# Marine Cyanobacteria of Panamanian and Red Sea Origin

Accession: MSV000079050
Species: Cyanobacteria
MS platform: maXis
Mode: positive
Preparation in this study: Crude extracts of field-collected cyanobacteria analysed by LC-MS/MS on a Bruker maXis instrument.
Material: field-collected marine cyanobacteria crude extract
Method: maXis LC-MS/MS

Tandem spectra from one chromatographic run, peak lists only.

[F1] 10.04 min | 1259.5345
539.225:23 593.275:999 594.277:365 595.279:107 667.276:22

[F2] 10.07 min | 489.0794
149.023:999 150.028:187 163.041:53 164.044:99 172.953:73 177.117:71 205.081:56 230.129:70 245.075:60 299.097:63 417.024:132 419.026:107 420.021:73 450.384:46 487.282:58 487.340:74 489.086:321

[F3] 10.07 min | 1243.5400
567.336:43 591.363:33 593.274:999 594.279:276 595.285:164 623.305:44 633.346:72 639.416:41 651.267:37 667.270:30 671.370:31 673.271:40 761.527:37

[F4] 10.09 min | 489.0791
121.026:55 137.130:43 149.023:999 150.026:119 163.038:88 165.064:65 166.090:61 167.032:78 172.956:62 189.015:57 205.085:49 245.082:44 281.080:63 286.167:55 299.090:37 299.127:68 303.209:39 417.027:120 418.025:39 419.026:87 420.035:76 421.048:87 471.346:37 486.349:89 487.334:104 489.085:369

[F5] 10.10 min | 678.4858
173.153:73 236.150:118 254.250:68 312.122:60 314.207:60 335.194:132 388.256:60 402.161:71 405.280:67 407.285:73 418.281:98 443.243:60 446.312:69 457.376:74 474.377:225 475.380:72 477.319:57 500.426:63 579.296:53 591.421:648 592.426:300 593.427:116 604.458:145 642.495:155 643.497:110 644.504:116 645.518:101 646.525:105 675.268:69 675.383:52 675.421:107 675.504:178 676.398:85 676.445:65 676.511:76 678.490:999

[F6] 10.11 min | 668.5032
124.988:32 130.079:33 143.077:29 144.099:120 185.098:34 200.127:43 236.150:475 332.183:36 341.095:55 361.211:65 388.158:29 390.241:29 412.270:54 413.278:71 416.295:48 430.281:248 431.286:101 432.278:32 434.275:48 456.370:155 461.269:47 474.379:317 475.388:129 477.315:32 492.209:47 517.232:42 563.273:32 590.303:32 613.244:35 621.259:36 622.281:40 635.277:31 653.397:43 665.513:47 666.474:34 668.508:999

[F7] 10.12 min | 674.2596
115.088:118 129.864:106 142.125:120 147.037:103 236.146:295 288.095:101 347.252:216 348.254:113 422.187:108 434.269:147 456.372:186 474.380:297 475.379:187 476.384:179 575.427:235 591.422:999 592.418:210 604.454:191 613.240:168 614.240:124 641.226:304 642.493:716 643.492:295 644.493:111 645.497:115 655.245:145 655.417:103 657.432:99 670.491:205 670.533:233 670.958:97 671.438:251 671.516:156 671.974:99 672.512:847 674.268:667

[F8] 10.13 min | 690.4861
125.006:70 143.124:73 152.059:80 168.083:89 236.148:112 249.075:115 311.077:66 311.255:120 347.176:142 347.244:75 359.120:78 379.150:69 473.294:115 474.376:102 476.405:88 540.739:84 568.531:109 603.424:530 604.423:395 605.430:132 606.428:107 607.416:82 608.428:93 616.461:102 632.435:88 654.492:128 655.504:183 657.525:85 664.341:67 671.423:109 687.330:71 687.428:100 687.503:146 688.415:129 688.526:177 690.494:999

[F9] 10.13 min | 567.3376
105.070:29 121.106:32 123.114:24 147.088:37 159.118:28 162.978:33 177.998:40 185.137:25 191.179:36 234.150:34 249.100:47 253.199:34 263.173:23 293.094:32 312.329:36 350.164:25 368.389:30 375.252:578 376.251:138 437.212:30 455.214:539 455.488:33 456.220:111 457.226:30 531.444:26 550.317:33 550.551:52 551.510:36 551.557:28 564.400:37 565.241:52 565.324:38 565.392:67 567.341:999

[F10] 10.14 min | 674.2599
106.064:112 125.001:98 187.060:109 199.135:98 236.150:197 283.275:98 326.151:98 347.238:105 401.424:100 434.272:135 434.298:171 456.375:124 474.375:425 475.383:193 575.431:135 591.421:899 592.428:240 604.446:133 613.241:322 614.243:190 619.415:109 629.273:135 637.454:137 640.461:137 641.240:245 642.489:465 643.499:337 644.502:214 655.243:121 670.510:240 671.432:256 671.509:159 671.957:178 672.416:133 672.507:683 674.267:999

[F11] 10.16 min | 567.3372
105.071:27 118.121:37 133.099:31 135.120:32 146.982:64 159.115:27 177.998:35 181.054:33 182.189:57 183.115:63 184.119:28 189.037:36 191.000:44 228.247:27 235.141:29 237.165:30 247.207:56 368.394:27 375.249:790 375.854:28 376.253:203 377.262:46 378.281:35 437.199:41 438.171:34 455.218:653 456.218:286 457.226:59 547.247:36 550.556:57 562.359:34 564.397:47 564.447:29 565.313:82 565.375:57 567.342:999

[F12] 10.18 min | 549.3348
119.020:32 121.064:71 137.130:31 148.076:33 157.099:41 169.103:47 177.052:32 190.123:49 218.146:30 225.078:41 226.080:34 307.095:67 309.096:53 325.085:33 331.218:41 377.194:74 378.192:36 379.196:36 404.339:36 433.227:33 434.244:66 437.218:88 439.226:44 461.193:31 477.255:41 489.316:94 490.209:33 490.319:32 503.241:34 507.309:69 515.244:41 533.279:31 546.371:38 547.227:47 547.380:55 549.342:999

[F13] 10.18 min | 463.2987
121.099:54 131.083:105 133.064:56 135.113:54 147.042:65 150.131:61 163.146:42 165.050:49 171.115:41 211.078:70 227.179:102 229.157:84 274.174:69 323.110:50 334.089:43 351.085:89 353.258:74 397.317:59 407.147:106 407.357:47 408.150:43 415.310:74 427.362:43 443.318:84 443.364:44 444.332:42 444.374:46 445.370:98 446.366:70 447.383:42 460.277:51 461.332:134 463.302:999

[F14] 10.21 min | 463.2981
109.098:80 109.113:63 123.119:50 159.119:56 255.103:50 259.166:46 351.089:39 445.371:61 446.375:45 447.346:42 460.351:46 461.302:54 461.348:112 463.303:999

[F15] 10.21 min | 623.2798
99.127:154 281.254:152 421.242:191 433.289:202 445.190:142 465.237:211 474.182:135 502.242:172 503.243:181 504.243:317 505.241:172 513.256:234 515.254:175 516.244:145 521.254:188 531.238:260 532.234:188 533.254:395 549.286:402 550.248:147 550.293:329 553.283:365 559.235:147 561.252:278 564.270:211 565.276:181 575.300:149 581.311:618 582.318:135 593.281:161 594.271:142 607.283:145 620.476:152 621.271:577 621.384:154 623.289:999

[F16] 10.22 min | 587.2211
165.162:159 281.137:169 315.205:157 421.259:161 441.223:273 455.229:174 457.237:368 458.243:182 463.257:142 477.192:142 477.261:248 482.199:303 483.214:222 484.224:489 485.232:821 486.235:372 487.249:245 499.211:226 501.224:326 503.235:171 511.211:517 513.228:980 514.195:144 514.229:345 515.247:155 516.251:184 527.202:180 529.224:390 530.221:176 532.232:180 543.243:163 545.253:315 555.436:140 573.460:165 585.399:224 587.227:999

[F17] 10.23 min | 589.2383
275.192:34 432.196:36 433.235:68 446.213:35 455.216:34 457.240:69 458.240:56 460.223:107 461.230:78 462.236:55 477.266:57 483.212:111 484.222:87 485.232:228 486.240:130 487.246:70 491.247:41 498.209:32 500.221:39 505.225:101 511.209:46 513.227:136 514.230:115 515.230:38 527.215:53 529.217:58 530.226:74 533.253:999 534.257:195 543.244:35 545.254:92 547.258:58 564.232:65 565.280:68 587.227:177 589.243:669

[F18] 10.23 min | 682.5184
129.075:71 153.091:65 233.074:64 236.149:112 237.157:46 293.214:64 311.294:49 347.245:58 351.101:52 383.346:63 418.281:250 419.276:46 442.268:72 472.357:83 474.384:106 475.369:63 482.382:69 483.381:71 500.392:195 502.408:51 504.407:55 525.476:76 589.341:67 592.421:145 593.445:71 607.280:63 622.452:74 640.478:65 654.497:147 655.491:70 666.182:55 669.463:53 679.365:64 679.495:120 680.510:205 682.523:999

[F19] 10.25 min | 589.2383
124.999:29 431.186:28 433.234:27 446.220:25 447.216:41 457.232:45 459.216:47 460.226:141 461.231:98 462.238:24 482.200:26 483.215:48 484.221:42 485.233:46 486.241:26 487.243:22 488.244:24 492.254:32 501.227:29 503.241:22 505.225:99 511.213:43 513.224:55 515.230:23 519.235:26 527.200:29 533.255:999 534.256:144 544.233:24 545.253:38 555.426:24 564.243:36 565.276:64 575.260:22 587.226:162 589.244:203

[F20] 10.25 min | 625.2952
149.134:46 233.016:56 295.209:55 309.207:43 373.212:56 421.239:78 433.298:178 451.209:72 465.229:78 491.207:101 503.246:193 504.244:96 514.266:70 521.260:58 522.257:69 522.302:128 531.233:48 549.290:143 550.285:40 551.281:87 553.268:89 554.268:104 563.274:65 566.242:54 566.278:74 581.308:489 582.315:284 583.313:42 584.322:62 598.823:54 607.296:42 608.287:119 622.401:64 623.270:43 623.395:106 625.302:999

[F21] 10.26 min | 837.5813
184.072:112 185.080:66 236.143:104 351.089:73 379.205:50 395.153:67 411.718:74 430.290:53 463.283:61 463.377:77 477.348:47 484.337:65 498.387:67 525.151:52 538.360:79 747.491:94 748.505:55 792.621:50 818.592:66 833.591:97 834.573:210 835.567:96 837.584:999

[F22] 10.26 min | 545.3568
121.066:227 147.076:136 165.087:120 171.105:105 177.057:69 187.035:105 210.123:138 225.074:160 236.164:84 307.093:571 308.092:86 404.209:69 419.217:124 421.238:201 432.227:70 433.232:610 435.244:74 448.227:72 449.217:172 452.214:70 460.220:155 461.197:237 462.196:143 476.219:820 477.262:162 488.225:98 489.221:150 489.321:93 493.255:170 503.241:667 504.235:69 505.351:98 521.254:999 531.232:101 543.389:224 545.359:275

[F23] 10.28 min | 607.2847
151.076:39 187.081:36 205.053:34 419.280:46 446.219:23 447.213:66 459.208:40 460.213:69 461.242:24 463.231:30 473.220:34 474.226:33 487.260:27 489.264:37 499.241:92 507.287:31 519.227:25 520.243:27 521.245:25 533.253:213 534.259:120 535.269:104 536.271:51 549.235:37 571.425:25 590.268:22 603.337:28 604.371:33 604.408:41 605.356:25 605.414:70 607.291:999

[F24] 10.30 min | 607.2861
433.199:11 433.239:9 434.244:10 445.198:10 447.217:24 448.222:9 459.215:12 460.225:28 461.233:52 462.241:17 463.244:16 489.264:10 491.242:11 492.244:12 499.240:13 505.227:16 506.230:27 506.266:15 517.258:15 519.241:32 520.242:20 521.241:10 533.254:259 534.257:100 535.267:204 536.274:53 537.273:15 550.254:14 561.237:9 562.258:10 578.244:10 579.286:12 592.265:9 604.395:11 605.439:9 607.291:999

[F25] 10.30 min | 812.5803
177.091:37 184.071:26 196.063:39 236.153:68 281.098:24 288.095:39 321.200:46 435.332:41 456.369:25 460.365:32 472.369:27 474.378:306 474.451:25 475.376:147 476.381:28 488.394:25 511.294:43 534.258:38 535.279:25 556.344:60 557.333:29 574.357:60 615.378:34 671.520:32 727.503:37 748.525:42 749.518:25 772.557:42 781.538:26 794.480:24 794.575:69 795.585:126 809.566:26 810.570:75 810.664:56 812.585:999

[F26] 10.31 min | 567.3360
123.120:67 146.987:58 160.129:66 182.189:75 247.237:76 248.245:75 249.102:77 265.254:123 283.261:86 375.249:382 376.252:122 426.756:74 433.245:67 448.217:113 449.232:186 450.235:90 455.215:403 460.229:105 461.236:100 462.233:109 463.237:118 463.390:93 477.245:86 478.217:69 488.262:60 519.262:100 523.258:59 533.254:289 534.263:66 537.281:99 547.506:94 550.243:68 550.557:154 565.279:999 565.399:110 567.340:766

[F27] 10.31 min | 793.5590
184.080:47 203.179:45 236.149:103 255.173:48 395.154:42 407.359:73 430.375:76 474.376:81 492.322:44 497.350:42 512.333:48 523.328:49 708.443:49 772.577:64 773.491:45 773.581:47 776.560:118 777.597:80 789.573:144 790.567:192 791.499:60 791.553:153 791.664:42 793.564:999

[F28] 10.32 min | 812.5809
184.073:29 236.148:105 237.153:48 293.208:52 307.184:40 321.203:63 373.191:31 395.313:35 456.367:32 457.291:32 472.355:55 474.377:349 475.379:65 476.380:30 496.362:43 508.293:33 510.309:41 535.267:52 541.316:28 551.387:39 556.345:47 574.358:104 658.221:39 660.197:37 748.518:35 777.767:37 778.538:81 779.542:43 794.566:115 795.577:51 808.589:30 809.596:69 810.466:42 810.565:135 810.632:71 812.586:999

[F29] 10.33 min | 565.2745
133.098:50 139.137:40 149.137:42 153.017:48 153.126:48 165.166:45 195.179:55 249.155:45 265.258:147 274.105:36 283.266:44 312.322:40 375.250:239 434.238:61 435.214:53 446.204:50 447.212:109 447.249:73 449.232:191 455.219:181 460.227:53 461.239:63 476.270:64 477.226:82 519.302:41 522.267:59 523.268:38 529.493:41 533.256:194 534.267:138 537.288:79 538.301:83 547.251:43 550.558:44 563.368:69 565.280:999

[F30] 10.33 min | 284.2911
93.070:45 97.064:47 107.086:95 109.099:40 111.086:75 111.117:71 119.090:46 121.100:51 125.095:45 125.881:58 135.118:79 139.111:92 149.132:146 153.127:151 163.147:94 167.142:75 171.136:44 181.157:81 185.189:72 195.171:61 199.172:64 209.114:59 223.204:51 247.242:225 265.254:180 266.254:117 284.293:999

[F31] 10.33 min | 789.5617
184.072:88 200.124:34 229.136:34 236.147:107 327.221:32 339.086:39 363.115:42 379.234:41 393.137:69 394.141:90 395.309:27 396.314:29 413.148:45 474.377:31 478.355:46 491.358:44 492.326:28 496.359:72 498.374:27 510.351:31 597.408:41 660.475:27 689.500:30 692.365:50 704.494:40 728.459:29 758.570:32 770.568:27 771.544:47 776.588:50 785.554:41 786.262:72 786.555:57 787.246:32 787.513:78 789.566:999

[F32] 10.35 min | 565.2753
95.082:39 157.099:40 171.120:50 182.160:34 186.136:38 187.150:36 197.134:49 208.120:35 247.244:59 265.250:131 283.261:103 375.247:106 376.252:50 445.207:54 446.211:39 447.214:148 448.227:41 449.232:129 450.234:43 455.213:143 456.210:62 460.228:62 461.229:90 462.237:68 505.223:64 507.236:91 521.223:55 522.252:63 529.501:46 533.254:293 534.251:95 536.257:35 537.285:118 538.287:56 563.340:56 565.279:999

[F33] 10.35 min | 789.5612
143.070:36 149.096:25 162.116:42 177.125:32 200.122:30 236.148:46 250.132:44 293.096:32 324.096:30 339.074:29 344.246:31 393.136:60 394.131:37 395.137:28 396.147:26 472.365:20 474.376:21 482.333:26 494.334:22 498.354:21 549.326:27 662.460:41 665.157:20 674.471:24 713.997:31 731.465:36 785.214:21 785.260:25 785.485:20 786.267:23 786.531:36 786.595:22 787.254:39 787.464:28 787.534:23 789.568:999

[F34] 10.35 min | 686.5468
111.116:70 127.109:67 137.059:72 236.147:206 237.152:85 285.083:67 321.074:71 332.193:78 341.154:81 357.096:75 358.091:84 379.210:67 430.317:142 448.326:109 449.333:252 456.369:136 460.359:72 460.397:73 470.368:80 474.379:430 475.379:153 476.381:96 495.249:93 579.336:70 597.412:68 656.512:191 667.447:66 669.427:97 670.424:91 682.510:90 683.307:72 683.436:64 683.527:90 683.553:118 684.526:152 686.551:999

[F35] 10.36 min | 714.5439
115.080:65 144.043:84 144.103:56 179.111:65 187.151:54 236.152:112 237.148:46 239.167:66 293.244:63 294.257:58 301.100:61 322.251:69 338.269:56 340.188:62 456.360:58 456.403:96 474.295:52 474.379:327 475.384:218 476.321:276 476.378:48 521.346:94 598.395:48 644.502:46 658.423:68 679.493:70 682.518:81 696.538:69 711.386:52 711.427:66 711.466:58 711.550:194 712.407:49 712.448:51 712.539:168 714.551:999

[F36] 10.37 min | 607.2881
431.184:8 433.236:9 434.244:7 435.247:8 447.215:21 448.219:10 459.216:8 460.225:36 461.232:34 462.236:17 463.245:8 473.233:8 487.247:9 489.263:8 491.239:7 505.223:15 506.228:16 507.270:7 517.255:13 519.234:19 520.245:10 533.255:310 534.257:115 535.270:204 536.273:72 537.272:12 550.254:8 561.253:11 578.251:12 579.253:7 579.296:9 607.292:999

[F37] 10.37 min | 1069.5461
223.095:92 323.144:152 341.155:54 351.181:144 363.111:80 423.199:89 441.211:66 451.224:96 463.304:75 524.260:68 535.275:137 541.266:105 542.282:45 551.281:78 589.320:50 591.271:46 607.289:397 608.290:195 609.284:129 641.309:104 641.378:89 643.326:48 651.332:218 707.350:50 710.405:51 741.365:95 751.382:131 841.243:64 841.409:106 842.419:66 852.455:57 951.472:51 953.572:64 1035.636:46 1049.629:81 1069.557:999

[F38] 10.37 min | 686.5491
137.023:87 149.095:53 186.130:64 206.056:55 217.080:67 218.142:65 236.148:314 237.156:79 300.166:55 302.140:90 347.179:54 357.095:87 381.295:79 389.268:55 418.277:65 419.277:55 430.329:56 448.328:280 449.328:68 450.333:61 456.362:103 474.377:387 475.377:132 500.384:67 526.182:56 539.426:58 549.494:64 603.426:128 656.512:130 657.502:116 682.548:91 683.449:74 683.527:64 684.322:89 684.538:135 686.552:999

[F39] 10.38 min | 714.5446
98.064:87 139.066:68 144.103:70 187.149:75 236.150:435 252.184:91 260.164:57 288.161:61 293.252:62 294.251:108 303.229:94 355.161:62 359.307:56 369.317:62 411.236:58 453.337:83 456.361:152 457.363:129 458.304:142 472.366:62 473.360:56 474.380:539 475.384:100 476.318:332 477.316:102 479.349:56 544.284:77 601.320:127 626.465:98 682.525:134 683.529:64 696.540:183 711.425:54 711.550:186 712.543:149 714.549:999

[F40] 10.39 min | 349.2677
147.111:57 305.250:53 347.276:156 349.272:999
